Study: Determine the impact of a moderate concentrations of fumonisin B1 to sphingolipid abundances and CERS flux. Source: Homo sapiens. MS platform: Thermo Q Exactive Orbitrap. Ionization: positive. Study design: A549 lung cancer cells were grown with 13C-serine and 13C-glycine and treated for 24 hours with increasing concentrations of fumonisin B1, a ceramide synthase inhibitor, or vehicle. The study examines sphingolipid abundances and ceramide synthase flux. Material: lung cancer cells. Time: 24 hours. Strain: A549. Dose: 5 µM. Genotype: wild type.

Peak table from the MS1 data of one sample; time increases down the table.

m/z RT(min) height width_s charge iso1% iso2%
1281.841 11.79 1.1e6 5 1 97 88
1644.186 11.79 4.6e5 4 - - -
723.661 11.80 1.2e6 4 1 60 -
521.512 11.80 1.1e6 4 - - -
522.516 11.80 1.1e6 4 1 44 -
1491.158 11.80 9.9e5 4 - - -
816.554 11.80 6.7e5 10 - - -
1490.153 11.80 6.2e5 6 - - -
540.526 11.80 5.2e5 3 - - -
812.558 11.80 4.6e5 4 - - -
1466.173 11.80 4.3e5 2 - - -
578.523 11.80 2.8e5 2 - - -
728.603 11.80 2.0e5 4 - - -
538.519 11.81 1.4e6 3 1 30 -
1476.098 11.81 1.3e6 4 1 82 -
1450.122 11.81 1.2e6 5 1 103 -
633.581 11.81 1.0e6 8 - - -
1408.075 11.81 7.2e5 4 1 86 60
1485.157 11.81 4.2e5 5 1 86 -
778.537 11.82 1.1e6 4 - - -
768.591 11.82 9.9e5 4 - - -
1464.100 11.82 9.6e5 4 1 87 -
818.590 11.82 8.9e5 7 - - -
651.534 11.82 8.3e5 3 - - -
828.590 11.82 6.5e5 6 1 75 -
1466.111 11.83 1.5e6 4 1 88 -
589.519 11.83 1.4e6 5 1 49 -
790.526 11.83 8.3e5 5 - - -
1514.058 11.83 7.7e5 6 1 131 -
1465.171 11.83 5.3e5 2 - - -
1524.140 11.84 1.3e6 4 1 79 -
894.257 11.84 9.8e5 5 - - -
1497.053 11.84 9.6e5 4 1 73 -
1520.105 11.84 8.9e5 6 1 79 76
911.284 11.84 6.5e5 7 - - -
884.617 11.84 1.7e6 7 1 52 -
1504.070 11.84 6.0e5 4 1 106 -
814.573 11.84 5.0e5 3 - - -
896.254 11.84 4.7e5 3 - - -
1556.107 11.84 4.7e5 4 1 121 -
